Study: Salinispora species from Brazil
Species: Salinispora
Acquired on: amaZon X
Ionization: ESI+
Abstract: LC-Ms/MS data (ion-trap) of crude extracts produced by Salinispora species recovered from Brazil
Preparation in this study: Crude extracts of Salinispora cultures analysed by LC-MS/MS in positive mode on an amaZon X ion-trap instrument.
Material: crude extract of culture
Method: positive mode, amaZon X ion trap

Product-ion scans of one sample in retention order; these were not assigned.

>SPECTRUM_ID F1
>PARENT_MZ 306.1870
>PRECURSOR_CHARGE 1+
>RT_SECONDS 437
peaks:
{202.1004, 2186}
{207.0549, 875}
{229.9898, 490}
{249.0862, 919}
{258.9594, 1101}
{259.9911, 484}
{277.0914, 10000}
{287.0911, 3013}
{288.0515, 482}

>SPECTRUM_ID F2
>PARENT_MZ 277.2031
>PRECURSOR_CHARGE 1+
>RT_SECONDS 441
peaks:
{203.0190, 1616}
{231.0972, 8442}
{232.1159, 489}
{249.0422, 8105}
{258.0853, 1595}
{259.1469, 10000}

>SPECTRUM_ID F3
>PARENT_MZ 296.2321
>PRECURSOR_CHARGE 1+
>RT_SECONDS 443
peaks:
{215.9595, 1621}
{236.0230, 1527}
{239.1632, 6040}
{259.0546, 1895}
{277.0870, 2656}
{277.9953, 10000}

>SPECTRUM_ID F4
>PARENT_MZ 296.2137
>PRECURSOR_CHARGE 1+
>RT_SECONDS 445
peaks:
{224.9269, 1447}
{234.9933, 4238}
{250.0856, 10000}
{250.9598, 2247}
{255.0845, 724}
{277.1454, 4189}
{284.9922, 2448}

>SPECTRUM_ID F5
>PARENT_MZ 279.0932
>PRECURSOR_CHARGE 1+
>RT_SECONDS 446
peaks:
{205.0227, 10000}
{228.8982, 3318}
{232.0155, 7231}
{241.1792, 2917}
{250.1154, 6055}
{259.9788, 811}
{260.9992, 5825}
{261.1906, 4290}

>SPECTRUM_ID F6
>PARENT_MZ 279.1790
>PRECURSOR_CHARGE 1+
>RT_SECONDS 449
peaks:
{205.1162, 3142}
{219.0544, 10000}
{232.0232, 3416}
{249.1484, 3293}
{250.0177, 4087}
{259.9749, 3379}
{260.2453, 1536}

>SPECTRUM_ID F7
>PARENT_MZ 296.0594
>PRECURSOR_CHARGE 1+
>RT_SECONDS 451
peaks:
{206.0856, 8833}
{220.9863, 638}
{237.0706, 7383}
{250.1171, 5200}
{250.9921, 9180}
{278.0648, 10000}
{285.2733, 8071}

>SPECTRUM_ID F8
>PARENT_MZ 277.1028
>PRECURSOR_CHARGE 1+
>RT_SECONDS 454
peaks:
{201.2072, 1061}
{212.9599, 2122}
{217.0235, 2389}
{221.0542, 8057}
{231.1481, 776}
{232.0263, 8301}
{249.1097, 10000}
{258.0497, 7539}
{258.1781, 1752}
{259.1159, 839}

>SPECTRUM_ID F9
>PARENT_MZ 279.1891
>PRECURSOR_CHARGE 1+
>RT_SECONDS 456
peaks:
{215.1479, 3110}
{232.1153, 1232}
{250.0617, 10000}
{250.1725, 1782}
{260.0850, 2300}
{261.0826, 6826}

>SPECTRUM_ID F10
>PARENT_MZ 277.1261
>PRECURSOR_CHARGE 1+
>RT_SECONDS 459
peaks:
{232.0385, 2886}
{249.0741, 10000}
{250.1166, 1368}
{252.3012, 432}

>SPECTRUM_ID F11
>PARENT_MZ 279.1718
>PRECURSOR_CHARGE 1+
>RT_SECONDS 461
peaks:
{215.0378, 5615}
{215.1588, 766}
{232.0531, 478}
{248.9607, 4751}
{250.0866, 10000}
{260.9909, 1105}

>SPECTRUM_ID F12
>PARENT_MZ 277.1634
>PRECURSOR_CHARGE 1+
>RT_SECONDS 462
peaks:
{200.2095, 698}
{234.9918, 508}
{249.0643, 10000}
{249.1832, 1268}
{250.1168, 3523}
{257.9803, 1011}
{259.1430, 1431}

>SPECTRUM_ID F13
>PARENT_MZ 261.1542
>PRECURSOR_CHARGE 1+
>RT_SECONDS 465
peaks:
{211.9301, 930}
{222.0233, 2240}
{230.0544, 10000}
{232.0237, 1815}
{242.0219, 6079}
{242.1084, 1487}
{244.9920, 2693}
{246.8674, 514}
{250.1157, 734}

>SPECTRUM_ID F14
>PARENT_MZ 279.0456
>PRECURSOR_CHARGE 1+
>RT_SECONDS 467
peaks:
{204.9904, 567}
{215.0001, 3232}
{228.0856, 10000}
{234.0853, 2908}
{250.1703, 4475}
{260.0680, 8267}
{260.2304, 523}
{261.9917, 4202}

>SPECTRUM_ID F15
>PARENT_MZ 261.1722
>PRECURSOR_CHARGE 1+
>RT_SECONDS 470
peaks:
{214.0535, 1935}
{215.1790, 3523}
{218.1167, 6187}
{240.8053, 1854}
{242.0921, 10000}
{243.1462, 1050}

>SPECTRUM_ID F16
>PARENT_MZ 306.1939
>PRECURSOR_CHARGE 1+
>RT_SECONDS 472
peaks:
{202.0668, 1667}
{245.1167, 1885}
{246.0728, 7056}
{248.1482, 1055}
{260.2426, 1080}
{263.9915, 1658}
{269.0232, 1486}
{270.1164, 1531}
{288.0835, 10000}

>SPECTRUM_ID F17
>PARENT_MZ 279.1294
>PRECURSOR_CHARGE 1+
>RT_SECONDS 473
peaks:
{215.1473, 2061}
{217.9263, 1240}
{220.0235, 8364}
{233.2077, 899}
{235.0545, 10000}
{241.9581, 1713}
{259.9655, 4990}
{260.1616, 2881}
{260.9194, 5288}
{261.1830, 4666}

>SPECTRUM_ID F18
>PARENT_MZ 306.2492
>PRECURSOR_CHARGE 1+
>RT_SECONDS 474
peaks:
{202.0543, 1797}
{225.0233, 1843}
{288.0806, 10000}

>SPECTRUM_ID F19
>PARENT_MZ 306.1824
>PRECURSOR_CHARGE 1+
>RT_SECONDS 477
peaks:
{202.0559, 5269}
{220.1169, 3198}
{228.1166, 2556}
{228.9287, 1201}
{246.0230, 1936}
{277.9618, 1174}
{278.1300, 1130}
{287.1101, 2223}
{288.0663, 10000}

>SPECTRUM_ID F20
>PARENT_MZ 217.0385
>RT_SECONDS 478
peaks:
{211.0235, 10000}

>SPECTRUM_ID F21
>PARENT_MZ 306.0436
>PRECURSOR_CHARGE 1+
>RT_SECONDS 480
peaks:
{201.9922, 3770}
{203.0237, 3127}
{205.0516, 1194}
{206.8987, 1788}
{245.9921, 10000}
{259.9611, 3735}
{261.0749, 583}
{269.1027, 1992}
{277.0542, 1586}
{278.0234, 3257}
{282.1792, 5903}
{285.9922, 8164}
{287.1531, 8052}
{287.9781, 2732}
{290.0548, 4641}

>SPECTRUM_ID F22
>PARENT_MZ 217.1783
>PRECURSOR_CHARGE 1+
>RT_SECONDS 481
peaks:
{208.0218, 10000}

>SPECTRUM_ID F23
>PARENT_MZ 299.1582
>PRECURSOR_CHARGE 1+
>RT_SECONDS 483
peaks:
{239.0350, 629}
{250.1477, 444}
{280.1407, 1932}
{281.0591, 10000}
{281.9920, 624}

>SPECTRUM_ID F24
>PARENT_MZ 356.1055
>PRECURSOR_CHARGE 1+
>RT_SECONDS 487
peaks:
{207.8671, 1401}
{211.9606, 3369}
{213.8981, 1642}
{229.0231, 2810}
{237.9607, 2047}
{282.2106, 2312}
{282.9295, 1835}
{291.2106, 1306}
{309.0690, 1316}
{310.0577, 1309}
{311.0878, 5615}
{320.0741, 3660}
{332.3033, 1771}
{337.1087, 10000}
{337.9897, 5425}
{338.2222, 1405}
{339.1796, 4338}
{340.1794, 3179}

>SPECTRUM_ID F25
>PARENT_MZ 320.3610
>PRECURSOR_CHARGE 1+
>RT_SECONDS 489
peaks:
{228.0545, 7983}
{230.0232, 10000}
{252.8963, 2783}
{256.0837, 1252}
{274.1172, 7598}
{292.0541, 7388}
{296.9852, 3608}
{302.0210, 4272}
{303.1788, 6089}

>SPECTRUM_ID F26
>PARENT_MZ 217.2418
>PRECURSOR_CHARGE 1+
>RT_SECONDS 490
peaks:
{211.9920, 10000}

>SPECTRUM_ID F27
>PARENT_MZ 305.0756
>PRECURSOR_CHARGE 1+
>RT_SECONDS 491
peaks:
{203.9609, 436}
{241.9919, 833}
{257.9917, 661}
{259.1172, 535}
{260.0378, 903}
{277.0589, 10000}
{277.2729, 619}
{286.0647, 2698}
{287.0543, 915}
{288.0797, 652}

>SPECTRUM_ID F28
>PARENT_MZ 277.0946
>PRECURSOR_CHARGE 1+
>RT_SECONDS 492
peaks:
{200.0861, 6304}
{202.0842, 3701}
{207.9269, 972}
{215.0846, 1960}
{215.8977, 2629}
{217.1790, 2847}
{229.9436, 3989}
{230.9917, 1284}
{234.1237, 4412}
{242.0543, 1644}
{244.0176, 10000}
{247.9235, 810}
{258.0675, 8218}
{259.9915, 4856}
{263.9919, 1476}

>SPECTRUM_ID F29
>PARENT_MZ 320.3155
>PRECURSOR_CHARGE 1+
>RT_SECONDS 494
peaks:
{221.0199, 534}
{231.9613, 2000}
{232.9920, 2411}
{251.1163, 1891}
{257.0211, 920}
{260.0854, 1340}
{261.0233, 8940}
{274.0231, 5483}
{299.0859, 4485}
{302.1783, 10000}
{303.1436, 8447}
{310.8985, 7363}

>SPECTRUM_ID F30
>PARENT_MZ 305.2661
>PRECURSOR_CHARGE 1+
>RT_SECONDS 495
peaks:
{218.0233, 1580}
{218.9431, 785}
{220.9297, 429}
{241.0233, 450}
{242.1176, 538}
{277.0699, 10000}
{287.0848, 2380}
{288.1168, 822}

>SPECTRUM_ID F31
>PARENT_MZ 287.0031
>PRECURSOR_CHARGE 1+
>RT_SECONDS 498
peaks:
{207.8678, 2561}
{210.9607, 2316}
{225.1169, 5776}
{225.8537, 6445}
{226.0211, 2634}
{227.0547, 2988}
{228.1481, 3052}
{229.0231, 1726}
{240.1169, 815}
{241.1660, 3459}
{242.1234, 4158}
{244.9922, 1564}
{252.9701, 850}
{258.0547, 1281}
{268.0997, 10000}
{269.0229, 2112}
{270.0699, 9668}

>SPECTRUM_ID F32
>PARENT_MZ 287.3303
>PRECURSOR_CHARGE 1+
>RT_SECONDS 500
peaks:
{202.0855, 3123}
{229.0538, 3279}
{241.1252, 6479}
{242.1462, 687}
{257.2736, 2542}
{268.9917, 10000}
{270.0478, 580}
{273.0981, 3584}

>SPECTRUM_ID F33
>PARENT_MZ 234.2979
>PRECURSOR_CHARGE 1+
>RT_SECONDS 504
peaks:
{215.0682, 605}
{216.0456, 10000}
{217.0228, 847}

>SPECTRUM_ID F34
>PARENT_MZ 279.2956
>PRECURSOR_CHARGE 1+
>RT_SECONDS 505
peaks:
{200.0236, 719}
{204.9428, 7051}
{215.1127, 10000}
{220.0855, 6167}
{232.0461, 602}
{250.1170, 2605}
{261.1998, 6489}
{262.0851, 4885}

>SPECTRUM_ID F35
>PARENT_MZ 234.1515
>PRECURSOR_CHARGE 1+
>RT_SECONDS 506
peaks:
{216.0677, 10000}

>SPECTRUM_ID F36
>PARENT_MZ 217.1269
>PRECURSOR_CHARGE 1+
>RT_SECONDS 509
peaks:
{202.9919, 10000}

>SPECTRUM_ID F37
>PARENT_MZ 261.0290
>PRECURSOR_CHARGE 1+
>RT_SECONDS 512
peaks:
{214.0857, 749}
{215.1064, 710}
{229.0855, 1770}
{242.0625, 10000}
{247.8982, 604}

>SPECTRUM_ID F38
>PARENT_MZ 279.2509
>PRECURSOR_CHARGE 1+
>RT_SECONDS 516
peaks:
{220.0232, 10000}
{234.0228, 970}

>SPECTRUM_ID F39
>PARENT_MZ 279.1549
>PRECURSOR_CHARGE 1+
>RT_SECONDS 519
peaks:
{201.1170, 5020}
{233.0858, 1735}
{249.9921, 4556}
{260.1480, 10000}

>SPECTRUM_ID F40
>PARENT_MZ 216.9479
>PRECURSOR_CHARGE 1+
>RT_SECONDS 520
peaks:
{209.0237, 10000}

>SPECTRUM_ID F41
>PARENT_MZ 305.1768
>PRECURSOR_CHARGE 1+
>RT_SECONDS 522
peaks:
{202.9576, 466}
{204.9297, 3206}
{215.1480, 1875}
{241.9917, 2115}
{244.0234, 3408}
{248.0537, 1537}
{259.9919, 7241}
{261.1769, 608}
{268.1491, 7925}
{268.9923, 4407}
{285.9915, 3972}
{287.0388, 10000}
{288.1794, 3030}

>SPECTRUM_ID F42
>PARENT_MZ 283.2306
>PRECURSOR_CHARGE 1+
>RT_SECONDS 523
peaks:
{207.9604, 1082}
{219.0886, 10000}
{223.0000, 2588}
{224.1802, 1301}
{236.1173, 1010}
{239.0245, 1290}
{247.1793, 1495}
{255.1484, 696}
{265.1737, 6006}
{266.0229, 1672}

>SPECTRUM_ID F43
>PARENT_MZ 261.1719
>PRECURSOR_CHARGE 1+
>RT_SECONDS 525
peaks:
{215.0843, 7188}
{232.1169, 501}
{242.0041, 9014}
{243.1041, 10000}
{243.9910, 1221}

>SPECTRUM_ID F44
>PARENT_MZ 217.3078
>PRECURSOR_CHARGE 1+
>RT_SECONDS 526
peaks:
{206.5538, 10000}

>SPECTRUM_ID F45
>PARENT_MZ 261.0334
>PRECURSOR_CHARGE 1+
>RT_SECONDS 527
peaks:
{215.0650, 10000}
{216.1150, 439}
{216.9940, 419}
{232.1167, 654}
{233.0547, 2144}
{242.0327, 5947}
{243.0520, 455}

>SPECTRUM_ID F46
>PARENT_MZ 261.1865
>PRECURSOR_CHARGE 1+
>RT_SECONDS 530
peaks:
{205.1180, 1332}
{214.0544, 2954}
{215.0959, 10000}
{232.1009, 3809}
{233.1352, 2113}
{242.1168, 4487}
{242.9791, 2061}
{245.1479, 2313}
{259.1479, 751}

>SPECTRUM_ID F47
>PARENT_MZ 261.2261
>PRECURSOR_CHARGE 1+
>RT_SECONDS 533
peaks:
{205.0547, 2517}
{211.0541, 1192}
{215.0860, 3677}
{231.9919, 1761}
{233.0290, 10000}
{242.0265, 8604}
{243.0481, 2129}

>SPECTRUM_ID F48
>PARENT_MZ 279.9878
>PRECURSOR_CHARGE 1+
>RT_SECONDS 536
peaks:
{200.9296, 2595}
{204.9481, 6587}
{205.1678, 1853}
{206.0819, 4595}
{214.9292, 2358}
{223.0858, 2218}
{235.0532, 974}
{236.1482, 2556}
{246.9581, 894}
{261.0256, 10000}

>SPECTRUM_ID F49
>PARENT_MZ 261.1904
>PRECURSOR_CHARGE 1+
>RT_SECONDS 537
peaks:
{205.9294, 519}
{213.9602, 450}
{215.0745, 3425}
{217.1038, 1735}
{232.0659, 3396}
{233.1232, 10000}
{242.0516, 6035}
{243.1168, 1351}
{244.0829, 811}

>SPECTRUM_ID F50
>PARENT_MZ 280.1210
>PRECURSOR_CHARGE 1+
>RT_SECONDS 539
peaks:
{201.0059, 2605}
{205.0632, 10000}
{219.0075, 4587}
{221.1787, 754}
{233.0067, 1766}
{251.0233, 1439}
{262.0840, 1141}

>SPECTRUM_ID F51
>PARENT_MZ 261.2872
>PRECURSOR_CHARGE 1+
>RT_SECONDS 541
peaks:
{203.0230, 1986}
{214.9800, 4197}
{216.0234, 2184}
{216.9608, 1525}
{232.9912, 10000}
{233.2906, 1564}
{242.0422, 3115}
{245.0331, 5391}

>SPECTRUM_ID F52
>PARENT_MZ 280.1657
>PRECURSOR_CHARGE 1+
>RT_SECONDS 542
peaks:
{204.1184, 3955}
{205.0538, 10000}
{218.9763, 2346}
{222.9904, 1151}
{235.0223, 539}
{237.0545, 1821}
{244.0233, 3826}
{261.0517, 427}
{261.9929, 1277}
{263.1177, 894}
{266.9605, 969}
{269.0536, 878}

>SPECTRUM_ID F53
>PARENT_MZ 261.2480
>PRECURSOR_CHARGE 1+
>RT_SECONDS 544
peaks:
{203.9908, 695}
{209.9292, 1833}
{215.0544, 5088}
{233.1436, 10000}
{234.0540, 709}

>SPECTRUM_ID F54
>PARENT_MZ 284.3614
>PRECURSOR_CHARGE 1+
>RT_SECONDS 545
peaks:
{248.9671, 415}
{266.0018, 458}
{267.0643, 10000}
{267.2444, 862}
{268.0678, 1274}

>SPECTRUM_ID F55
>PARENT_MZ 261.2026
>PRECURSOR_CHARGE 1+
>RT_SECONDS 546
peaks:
{203.8979, 2083}
{233.0438, 10000}
{233.2030, 1722}
{234.0861, 3525}
{245.0849, 970}

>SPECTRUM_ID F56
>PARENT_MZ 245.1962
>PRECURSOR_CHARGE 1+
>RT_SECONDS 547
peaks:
{216.0235, 10000}
{225.9292, 5703}

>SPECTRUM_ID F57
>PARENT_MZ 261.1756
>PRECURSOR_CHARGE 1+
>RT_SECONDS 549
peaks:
{233.1247, 10000}
{242.1493, 6162}
{244.0532, 3147}

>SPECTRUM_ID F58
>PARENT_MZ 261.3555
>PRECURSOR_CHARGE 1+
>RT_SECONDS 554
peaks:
{215.0993, 10000}
{233.0253, 2864}
{241.9926, 1578}

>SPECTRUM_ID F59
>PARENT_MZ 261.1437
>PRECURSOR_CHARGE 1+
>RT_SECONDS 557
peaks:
{215.1191, 3062}
{233.1703, 4053}
{242.0202, 10000}
{242.1720, 1035}
{242.9291, 1355}

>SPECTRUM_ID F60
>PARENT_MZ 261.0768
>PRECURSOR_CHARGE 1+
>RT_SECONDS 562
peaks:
{215.0227, 825}
{233.0638, 1671}
{242.0564, 10000}
{243.9286, 688}

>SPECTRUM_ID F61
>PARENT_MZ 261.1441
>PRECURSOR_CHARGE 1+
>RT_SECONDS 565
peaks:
{215.0860, 1198}
{216.0547, 1918}
{233.0746, 6777}
{242.0204, 10000}
{242.9290, 1292}
{244.0533, 451}

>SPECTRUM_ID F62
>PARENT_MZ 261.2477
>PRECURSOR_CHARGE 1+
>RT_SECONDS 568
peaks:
{205.8993, 1510}
{215.1475, 911}
{216.2107, 1915}
{233.0921, 10000}
{233.9578, 4163}
{242.1051, 9160}
{243.1159, 891}

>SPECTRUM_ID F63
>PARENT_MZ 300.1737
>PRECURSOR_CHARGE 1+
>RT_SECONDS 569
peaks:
{212.1794, 578}
{255.0718, 1945}
{281.1321, 1304}
{282.1369, 865}
{283.0743, 10000}

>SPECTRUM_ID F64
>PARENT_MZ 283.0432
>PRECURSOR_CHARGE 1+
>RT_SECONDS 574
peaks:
{219.0232, 1111}
{222.0232, 4688}
{237.0234, 7852}
{238.0848, 1965}
{247.1158, 3313}
{253.8033, 1833}
{264.0825, 3064}
{265.0983, 10000}
{265.2205, 751}
{267.0824, 6782}

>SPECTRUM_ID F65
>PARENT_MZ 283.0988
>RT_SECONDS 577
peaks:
{223.0856, 4426}
{247.1072, 2411}
{247.1950, 563}
{264.1339, 2676}
{264.9450, 10000}
{265.1125, 923}
{265.8978, 2795}
{266.1235, 2932}
{267.2086, 1182}

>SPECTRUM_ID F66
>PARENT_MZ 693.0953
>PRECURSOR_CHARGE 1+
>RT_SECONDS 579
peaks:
{248.9902, 1787}
{250.9200, 1912}
{279.9302, 1243}
{309.0061, 1232}
{309.9341, 1477}
{310.9683, 3022}
{313.0089, 3999}
{333.0331, 3875}
{351.0648, 1599}
{376.9712, 1371}
{393.0188, 2446}
{394.9891, 10000}
{431.0623, 1293}
{432.1696, 2114}
{433.0788, 1432}
{450.0151, 1310}
{609.1390, 2849}
{674.2175, 1624}

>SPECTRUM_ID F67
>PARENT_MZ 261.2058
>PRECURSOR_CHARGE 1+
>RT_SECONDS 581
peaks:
{214.1168, 5356}
{233.0602, 10000}
{242.0546, 7456}
{243.0202, 977}

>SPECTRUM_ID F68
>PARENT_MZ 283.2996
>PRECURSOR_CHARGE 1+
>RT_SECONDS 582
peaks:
{219.2163, 521}
{241.0232, 1963}
{249.1041, 2656}
{265.0620, 3115}
{267.0643, 10000}
{267.2229, 966}

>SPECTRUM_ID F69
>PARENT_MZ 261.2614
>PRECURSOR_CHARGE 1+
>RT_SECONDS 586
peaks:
{215.1476, 1276}
{216.0531, 1094}
{233.0752, 10000}

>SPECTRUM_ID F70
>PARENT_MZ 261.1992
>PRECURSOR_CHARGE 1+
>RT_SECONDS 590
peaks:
{215.1167, 3176}
{232.9956, 5039}
{233.1988, 2096}
{242.0679, 10000}
{245.1469, 1881}

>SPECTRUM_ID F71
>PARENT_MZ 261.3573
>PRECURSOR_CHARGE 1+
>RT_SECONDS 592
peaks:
{214.9985, 2573}
{233.1115, 10000}
{234.1482, 4421}
{243.1161, 2449}
{244.0229, 2292}

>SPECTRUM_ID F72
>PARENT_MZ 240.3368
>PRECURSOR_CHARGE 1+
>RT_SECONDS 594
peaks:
{221.9601, 10000}

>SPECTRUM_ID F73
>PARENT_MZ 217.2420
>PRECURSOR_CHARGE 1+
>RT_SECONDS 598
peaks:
{208.6176, 10000}

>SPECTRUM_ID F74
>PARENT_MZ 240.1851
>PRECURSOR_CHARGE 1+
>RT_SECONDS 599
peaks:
{210.6056, 7085}
{222.1797, 10000}
